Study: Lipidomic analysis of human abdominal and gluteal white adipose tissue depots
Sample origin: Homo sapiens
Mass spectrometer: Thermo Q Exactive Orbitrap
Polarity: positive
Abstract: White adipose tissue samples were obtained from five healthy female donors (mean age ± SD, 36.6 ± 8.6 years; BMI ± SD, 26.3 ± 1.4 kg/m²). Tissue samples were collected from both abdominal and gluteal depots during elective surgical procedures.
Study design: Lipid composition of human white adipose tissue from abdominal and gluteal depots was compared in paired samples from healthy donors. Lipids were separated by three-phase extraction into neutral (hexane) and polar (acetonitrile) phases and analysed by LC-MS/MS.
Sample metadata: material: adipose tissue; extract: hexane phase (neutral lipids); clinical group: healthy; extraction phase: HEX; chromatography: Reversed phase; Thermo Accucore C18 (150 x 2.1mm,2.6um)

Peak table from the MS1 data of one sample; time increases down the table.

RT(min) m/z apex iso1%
32.93 322.826 6.2e4 -
32.93 488.823 6.2e4 -
32.93 630.234 5.9e4 -
32.93 700.042 5.7e4 -
32.93 579.204 4.5e4 -
32.93 343.249 4.3e4 -
32.97 262.889 2.6e5 -
32.97 430.855 2.2e5 -
32.97 436.811 1.4e5 -
32.97 278.902 1.4e5 -
32.97 382.838 1.4e5 -
32.97 352.846 1.1e5 -
32.97 504.799 1.0e5 -
32.97 572.786 8.8e4 -
32.97 608.221 8.2e4 57
32.97 615.726 6.6e4 -
32.97 544.836 6.1e4 -
32.97 510.755 5.2e4 -
32.97 447.845 3.7e4 -
33.02 368.823 2.0e5 -
33.02 470.892 8.0e4 -
33.02 408.861 6.5e4 -
33.02 630.401 5.6e4 -
33.02 615.558 5.5e4 81
33.02 690.835 5.5e4 -
33.02 708.646 5.3e4 -
33.02 628.800 5.2e4 -
33.02 538.879 5.2e4 -
33.02 330.863 5.2e4 -
33.02 378.841 4.9e4 -
33.02 562.717 4.8e4 -
33.02 612.823 4.5e4 -
33.02 550.792 4.1e4 -
33.02 310.239 3.5e4 -
33.06 476.849 8.7e4 -
33.06 270.972 5.6e4 -
33.06 735.063 5.0e4 -
33.06 637.906 4.6e4 -
33.06 586.375 4.6e4 -
33.06 726.660 4.0e4 -
33.06 540.735 3.9e4 -
33.11 420.784 8.1e4 -
33.11 566.770 6.3e4 -
33.11 338.912 5.8e4 -
33.11 691.037 5.2e4 -
33.11 726.458 5.1e4 -
33.11 593.379 4.4e4 90
33.15 430.794 1.2e5 -
33.15 346.841 1.2e5 -
33.15 402.903 9.8e4 -
33.15 498.782 6.3e4 -
33.15 622.896 5.2e4 -
33.15 644.909 5.0e4 86
33.15 717.653 5.0e4 -
33.15 538.816 5.0e4 -
33.15 414.817 4.5e4 -
33.15 475.384 3.8e4 -
33.15 544.388 3.7e4 -
33.15 310.853 3.5e4 -
33.15 400.930 3.5e4 -
33.15 314.233 3.2e4 -
33.20 398.803 6.9e4 -
33.20 600.883 6.2e4 -
33.20 623.063 6.1e4 -
33.20 313.911 4.6e4 -
33.20 381.899 4.2e4 -
33.20 417.848 3.8e4 -
33.20 606.806 3.7e4 -
33.25 403.833 5.9e4 -
33.25 717.453 4.9e4 -
33.25 280.994 4.3e4 -
33.25 642.496 3.8e4 -
33.25 700.244 3.8e4 -
33.29 334.916 1.2e5 -
33.29 300.025 6.6e4 -
33.29 326.986 5.9e4 -
33.29 659.752 4.9e4 -
33.29 279.033 4.7e4 -
33.29 357.956 4.3e4 -
33.29 586.434 4.0e4 -
33.29 628.740 3.4e4 -
33.29 681.486 3.1e4 -
33.34 297.898 1.2e5 -
33.34 464.874 7.7e4 -
33.34 593.713 5.8e4 -
33.34 307.955 5.3e4 -
33.34 532.862 4.5e4 -
33.38 554.796 7.2e4 -
33.38 637.738 5.4e4 -
33.38 263.201 4.1e4 -
33.38 278.220 3.7e4 -
33.38 338.924 3.6e4 -
33.38 266.928 3.3e4 -
33.43 292.943 5.8e4 -
33.43 623.230 5.0e4 -
33.43 348.920 4.8e4 -
33.43 752.675 4.7e4 -
33.43 376.872 4.4e4 -
33.43 726.659 4.1e4 -
33.43 919.817 3.7e4 -
